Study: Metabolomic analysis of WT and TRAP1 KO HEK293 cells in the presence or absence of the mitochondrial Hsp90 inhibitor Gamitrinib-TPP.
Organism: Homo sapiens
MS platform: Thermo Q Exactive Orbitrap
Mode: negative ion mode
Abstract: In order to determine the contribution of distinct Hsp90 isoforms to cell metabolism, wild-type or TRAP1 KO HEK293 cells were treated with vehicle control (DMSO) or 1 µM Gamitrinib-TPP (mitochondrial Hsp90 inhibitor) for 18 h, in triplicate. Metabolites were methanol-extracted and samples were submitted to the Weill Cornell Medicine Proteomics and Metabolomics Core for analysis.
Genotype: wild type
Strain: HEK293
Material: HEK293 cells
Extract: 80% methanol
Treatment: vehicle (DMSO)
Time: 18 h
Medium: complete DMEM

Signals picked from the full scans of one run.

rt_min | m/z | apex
12.03 | 115.040 | 7.3e5
12.03 | 361.007 | 4.6e5
12.05 | 239.077 | 5.9e7
12.05 | 179.056 | 3.9e7
12.05 | 225.062 | 1.8e6
12.05 | 367.105 | 1.3e6
12.05 | 468.129 | 7.7e5
12.07 | 141.017 | 7.7e6
12.07 | 308.099 | 2.6e6
12.07 | 161.046 | 2.2e6
12.07 | 283.030 | 9.4e5
12.07 | 112.986 | 8.0e5
12.07 | 300.049 | 5.7e5
12.07 | 154.062 | 4.7e5
12.07 | 156.991 | 4.7e5
12.11 | 215.033 | 2.8e7
12.13 | 208.935 | 2.2e6
12.13 | 210.932 | 8.3e5
12.13 | 201.026 | 5.6e5
12.15 | 89.024 | 4.2e6
12.15 | 145.062 | 1.8e6
12.15 | 87.009 | 1.3e6
12.15 | 124.007 | 1.2e6
12.15 | 200.057 | 5.0e5
12.15 | 204.005 | 5.0e5
12.19 | 172.958 | 2.7e6
12.19 | 232.979 | 6.0e5
12.24 | 174.041 | 9.1e7
12.24 | 171.007 | 2.0e6
12.30 | 114.020 | 1.3e6
12.30 | 78.959 | 5.4e5
12.32 | 174.041 | 1.1e8
12.32 | 130.051 | 2.3e6
12.34 | 87.009 | 1.3e6
12.34 | 156.030 | 5.5e5
12.36 | 96.970 | 4.6e6
12.36 | 127.015 | 9.5e5
12.38 | 221.060 | 6.5e6
12.40 | 101.024 | 8.4e5
12.42 | 468.130 | 2.7e6
12.42 | 112.986 | 8.2e5
12.42 | 432.096 | 4.7e5
12.44 | 210.029 | 3.9e7
12.44 | 192.018 | 3.9e6
12.44 | 421.065 | 3.3e6
12.44 | 78.959 | 3.1e6
12.44 | 443.047 | 5.4e5
12.44 | 87.020 | 5.2e5
12.46 | 96.970 | 6.8e6
12.46 | 232.011 | 1.7e6
12.46 | 632.106 | 7.9e5
12.46 | 120.981 | 4.8e5
12.52 | 87.009 | 1.3e6
12.54 | 426.023 | 2.8e6
12.56 | 606.078 | 1.2e7
12.56 | 288.006 | 6.6e5
12.56 | 613.146 | 4.7e5
12.58 | 168.991 | 2.1e6
12.58 | 246.968 | 1.7e6
12.58 | 194.013 | 1.5e6
12.58 | 333.060 | 1.2e6
12.58 | 324.946 | 7.7e5
12.58 | 203.068 | 5.9e5
12.60 | 141.017 | 4.5e6
12.60 | 383.113 | 1.5e6
12.60 | 302.534 | 1.5e6
12.60 | 174.947 | 9.0e5
12.63 | 112.041 | 2.3e6
12.65 | 190.018 | 2.3e6
12.65 | 252.925 | 9.1e5
12.65 | 229.012 | 7.6e5
12.65 | 234.914 | 4.9e5
12.67 | 314.880 | 8.6e5
12.69 | 254.914 | 2.9e6
12.69 | 266.968 | 6.8e5
12.71 | 326.989 | 5.0e5
12.73 | 287.995 | 1.7e6
12.73 | 147.030 | 1.6e6
12.73 | 115.040 | 7.3e5
12.75 | 117.019 | 5.0e6
12.75 | 89.024 | 4.3e6
12.75 | 101.024 | 8.8e5
12.79 | 292.924 | 1.4e7
12.82 | 96.970 | 5.4e7
12.82 | 194.947 | 5.3e7
12.82 | 176.936 | 1.8e7
12.82 | 78.959 | 3.2e6
12.82 | 390.901 | 1.6e6
12.82 | 512.823 | 1.6e6
12.82 | 216.929 | 1.2e6
12.82 | 127.015 | 9.3e5
12.82 | 196.895 | 5.0e5
12.84 | 178.973 | 1.8e6
12.84 | 132.946 | 9.1e5
12.86 | 87.009 | 1.3e6
12.86 | 112.986 | 7.8e5
12.88 | 166.994 | 1.2e6
12.88 | 412.883 | 1.1e6
12.88 | 414.846 | 9.3e5
12.88 | 610.805 | 6.3e5
12.90 | 92.026 | 5.3e5
12.92 | 135.945 | 7.6e5
12.97 | 96.970 | 4.1e7
12.97 | 89.025 | 3.7e6
12.97 | 259.023 | 4.8e5
13.01 | 89.024 | 4.0e6
13.03 | 334.880 | 1.7e6
13.10 | 314.906 | 1.1e6
13.16 | 145.014 | 7.8e6
13.16 | 101.024 | 1.6e6
13.20 | 112.986 | 7.5e5
13.27 | 406.076 | 2.4e6
13.29 | 308.099 | 5.0e6
13.35 | 89.024 | 4.1e6
13.35 | 127.015 | 9.4e5
13.35 | 230.991 | 7.2e5
13.37 | 133.014 | 5.8e7
13.42 | 141.017 | 4.3e6
13.42 | 115.004 | 2.8e6
13.42 | 168.991 | 8.9e5
13.50 | 236.988 | 4.6e5
13.52 | 166.994 | 1.1e6
13.52 | 127.015 | 9.2e5
13.54 | 78.959 | 1.1e6
13.56 | 565.051 | 6.7e6
13.56 | 263.475 | 5.2e6
13.56 | 259.023 | 1.7e6
13.56 | 264.474 | 7.2e5
13.56 | 312.464 | 5.0e5
13.56 | 357.000 | 4.9e5
13.58 | 505.989 | 1.2e7
13.58 | 293.486 | 2.9e6
13.58 | 426.023 | 2.1e6
13.58 | 587.982 | 1.7e6
13.58 | 217.003 | 6.7e5
13.65 | 141.017 | 4.4e6
13.65 | 119.035 | 4.1e6
13.65 | 112.986 | 7.4e5
13.65 | 311.470 | 5.2e5
13.67 | 314.880 | 1.8e6
13.69 | 254.914 | 3.7e6
13.69 | 236.903 | 4.6e5
13.71 | 402.995 | 2.6e6
13.75 | 135.945 | 8.6e5
13.86 | 175.036 | 6.3e6
13.86 | 132.030 | 2.5e6
13.86 | 78.959 | 5.7e5
13.86 | 152.986 | 5.1e5
13.91 | 174.947 | 5.2e6
13.93 | 312.891 | 8.8e5
13.95 | 252.925 | 2.6e6
13.95 | 234.914 | 1.3e6
13.95 | 330.902 | 9.1e5
14.02 | 246.062 | 3.1e6
14.02 | 272.000 | 1.2e6
14.08 | 89.025 | 3.7e6
14.10 | 611.151 | 6.0e6
14.10 | 305.069 | 4.6e6
14.10 | 633.133 | 5.6e5
14.14 | 184.986 | 1.1e7
14.14 | 262.963 | 1.5e6
14.19 | 226.942 | 1.1e6
14.19 | 340.941 | 6.6e5
14.19 | 288.960 | 5.0e5
14.23 | 141.017 | 4.5e6
14.27 | 440.133 | 5.1e5
14.32 | 195.008 | 9.0e5
14.32 | 489.077 | 7.9e5
14.36 | 141.017 | 4.8e6
14.38 | 303.084 | 1.1e7
14.38 | 89.025 | 3.7e6
14.38 | 401.061 | 2.1e6
14.40 | 285.073 | 1.9e6
14.45 | 96.970 | 4.6e6
14.49 | 261.073 | 3.4e6
14.51 | 96.960 | 3.0e6
14.51 | 168.981 | 1.2e6
14.53 | 247.057 | 9.8e5
14.56 | 401.051 | 4.9e5
14.60 | 89.025 | 3.5e6
14.62 | 88.988 | 1.3e6
14.62 | 127.015 | 8.8e5
14.64 | 89.024 | 3.8e6
14.69 | 166.975 | 4.6e6
14.69 | 216.910 | 6.9e5
14.71 | 264.943 | 4.7e6
14.71 | 244.953 | 1.4e6
14.71 | 78.959 | 9.9e5
14.71 | 176.927 | 6.4e5
14.71 | 98.956 | 5.2e5
14.73 | 96.960 | 1.1e7
14.73 | 174.938 | 3.4e6
14.75 | 194.928 | 1.1e7
14.75 | 89.025 | 3.5e6
14.80 | 252.915 | 1.1e6
14.80 | 402.995 | 9.1e5
14.82 | 482.962 | 3.0e6
14.82 | 251.962 | 1.3e6
14.82 | 386.096 | 5.9e5
14.82 | 564.955 | 4.9e5
14.84 | 281.972 | 1.0e6
14.86 | 270.926 | 2.2e6
14.86 | 138.971 | 9.5e5
14.86 | 348.903 | 8.1e5
14.95 | 254.913 | 6.4e5
14.95 | 135.945 | 4.8e5
14.99 | 174.947 | 3.9e6
14.99 | 330.902 | 7.2e5
15.04 | 141.017 | 4.8e6
15.06 | 423.126 | 6.1e5
15.08 | 481.978 | 9.3e5
15.08 | 281.480 | 8.6e5
15.13 | 166.994 | 1.1e6
15.13 | 127.015 | 9.0e5
15.19 | 191.020 | 5.0e7
15.19 | 141.017 | 5.1e6
15.19 | 111.009 | 1.4e6
15.19 | 372.971 | 8.1e5
15.19 | 294.994 | 6.2e5
15.21 | 173.009 | 1.8e6
15.21 | 87.009 | 1.4e6
15.21 | 129.020 | 6.9e5
15.26 | 96.970 | 3.2e6
15.28 | 155.002 | 4.2e6
15.28 | 89.025 | 3.9e6
15.28 | 127.015 | 9.1e5
15.34 | 96.970 | 3.1e6
15.58 | 422.088 | 5.0e5
15.61 | 304.079 | 1.2e6
15.63 | 96.970 | 2.9e6
15.74 | 89.025 | 3.6e6
15.76 | 166.994 | 1.1e6
15.83 | 330.902 | 7.7e5
15.83 | 521.984 | 5.4e5
15.85 | 252.924 | 2.2e6
15.85 | 234.914 | 1.1e6
15.85 | 312.891 | 6.6e5
15.87 | 141.017 | 5.1e6
15.89 | 135.945 | 4.5e5
16.20 | 89.025 | 3.6e6
16.24 | 204.034 | 9.9e5
16.29 | 248.024 | 2.1e6
16.44 | 319.064 | 1.0e6
16.48 | 145.098 | 5.1e6
16.51 | 227.102 | 4.5e5
16.53 | 89.025 | 3.5e6
16.55 | 208.935 | 1.3e6
16.55 | 210.932 | 5.3e5
16.57 | 155.002 | 4.2e6
16.57 | 89.024 | 3.6e6
16.70 | 166.994 | 1.1e6
16.90 | 89.024 | 3.8e6
16.90 | 232.979 | 1.1e6
16.90 | 94.981 | 5.4e5
17.01 | 141.017 | 5.6e6
17.01 | 172.958 | 4.9e6
17.01 | 89.024 | 3.8e6
17.01 | 173.104 | 3.3e6
17.01 | 232.925 | 6.0e5
17.01 | 173.958 | 5.1e5
17.09 | 141.017 | 5.5e6
17.14 | 116.929 | 1.9e6
17.16 | 89.024 | 3.7e6
17.22 | 194.906 | 7.7e6
17.22 | 272.883 | 1.7e6
17.22 | 195.906 | 1.3e6
17.22 | 114.020 | 6.8e5
17.24 | 141.017 | 5.8e6
17.29 | 166.994 | 1.1e6
17.29 | 115.040 | 7.0e5
17.40 | 89.025 | 3.7e6
17.42 | 320.063 | 1.5e7
17.42 | 302.052 | 4.1e6
17.46 | 342.044 | 8.3e5
17.51 | 127.015 | 9.3e5
17.53 | 114.020 | 6.2e5
17.55 | 89.024 | 3.7e6
17.64 | 89.025 | 3.7e6
17.66 | 97.041 | 6.0e5
17.81 | 89.025 | 3.5e6
17.81 | 112.937 | 5.5e5
17.88 | 99.006 | 4.9e5
17.97 | 166.994 | 1.0e6
18.14 | 166.994 | 1.0e6
18.23 | 135.945 | 4.6e5
18.36 | 89.025 | 3.5e6
18.45 | 406.903 | 6.1e5
18.52 | 127.015 | 9.2e5
18.56 | 89.025 | 3.7e6
18.76 | 121.031 | 5.0e5
18.78 | 112.986 | 6.8e5
18.81 | 89.025 | 3.7e6
18.89 | 75.009 | 6.5e5
18.94 | 141.017 | 6.8e6
18.96 | 89.024 | 3.6e6
19.69 | 117.019 | 8.7e5
19.69 | 133.014 | 7.0e5
19.94 | 117.019 | 1.0e6
19.97 | 133.014 | 8.6e5
20.22 | 83.025 | 5.0e5
20.40 | 98.025 | 8.8e5
20.52 | 155.002 | 6.4e5
20.72 | 165.986 | 5.6e5
20.81 | 141.017 | 9.1e5
20.97 | 141.017 | 1.8e6
21.00 | 242.985 | 1.4e6
21.00 | 119.035 | 1.4e6
21.06 | 83.025 | 2.0e7
21.06 | 131.046 | 5.2e5
21.08 | 165.986 | 1.2e7
21.08 | 196.984 | 6.9e6
21.08 | 349.978 | 5.9e6
21.08 | 75.009 | 3.5e6
21.08 | 384.972 | 2.7e6
21.08 | 126.965 | 2.6e6
21.08 | 102.020 | 1.9e6
21.08 | 451.975 | 1.7e6
21.08 | 145.963 | 1.1e6
21.08 | 117.019 | 1.1e6
21.08 | 246.981 | 1.1e6
21.08 | 168.989 | 9.9e5
21.08 | 72.993 | 9.7e5
21.08 | 124.015 | 8.4e5
21.08 | 182.964 | 7.3e5
21.08 | 97.004 | 7.1e5
21.08 | 362.970 | 6.6e5
21.08 | 90.020 | 6.2e5
21.08 | 239.060 | 5.0e5
21.10 | 96.009 | 2.1e6
21.10 | 90.010 | 1.6e6
21.10 | 101.036 | 1.0e6
21.10 | 118.005 | 6.6e5
21.10 | 94.005 | 6.5e5
21.10 | 117.031 | 6.1e5
21.12 | 83.025 | 2.7e7
21.12 | 168.041 | 1.1e6
21.12 | 126.020 | 1.1e6
21.12 | 132.030 | 8.2e5
21.12 | 115.015 | 8.1e5
21.12 | 112.004 | 8.0e5
21.12 | 144.030 | 5.9e5
21.12 | 139.015 | 5.9e5
21.12 | 73.017 | 5.5e5
21.12 | 171.041 | 5.4e5
21.12 | 154.026 | 4.6e5
21.14 | 98.025 | 1.1e7
21.14 | 114.020 | 2.9e6
21.14 | 84.009 | 2.4e6
21.14 | 141.031 | 2.3e6
21.14 | 74.025 | 1.5e6
21.14 | 129.031 | 1.4e6
21.14 | 156.042 | 9.7e5
21.14 | 165.042 | 8.8e5
21.14 | 100.004 | 8.7e5
21.14 | 72.009 | 6.4e5
21.14 | 128.047 | 5.9e5
21.14 | 142.026 | 5.2e5
21.16 | 92.025 | 5.8e6
21.16 | 113.036 | 5.7e6
21.16 | 111.020 | 5.1e6
21.16 | 99.020 | 3.2e6
21.16 | 127.051 | 3.1e6
21.16 | 86.025 | 3.1e6
21.16 | 93.009 | 2.5e6
21.16 | 126.031 | 2.3e6
21.16 | 155.046 | 2.2e6
21.16 | 116.035 | 2.0e6
21.16 | 151.051 | 2.0e6
21.16 | 120.020 | 1.8e6
21.16 | 112.040 | 1.7e6
21.16 | 135.031 | 1.5e6
21.16 | 110.025 | 1.5e6
21.16 | 180.042 | 1.1e6
21.16 | 170.057 | 1.1e6
21.16 | 149.036 | 1.1e6
21.16 | 141.067 | 1.0e6
21.16 | 194.057 | 9.0e5
21.16 | 153.067 | 8.4e5
21.16 | 162.031 | 7.8e5
21.16 | 79.030 | 7.4e5
21.16 | 109.004 | 7.1e5
21.16 | 80.002 | 6.8e5
21.16 | 184.073 | 6.8e5
21.16 | 131.046 | 6.4e5
21.16 | 89.015 | 5.7e5
21.16 | 85.041 | 5.6e5
21.16 | 96.020 | 5.3e5
21.16 | 130.051 | 4.9e5
21.16 | 82.017 | 4.6e5
21.16 | 197.068 | 4.5e5
21.18 | 134.036 | 7.6e6
21.18 | 95.025 | 5.2e6
21.18 | 122.036 | 5.2e6
21.18 | 107.025 | 5.0e6
21.18 | 128.035 | 3.3e6
21.18 | 166.062 | 3.1e6
21.18 | 138.031 | 2.9e6
21.18 | 108.020 | 2.7e6
21.18 | 123.020 | 1.8e6
21.18 | 104.026 | 1.4e6
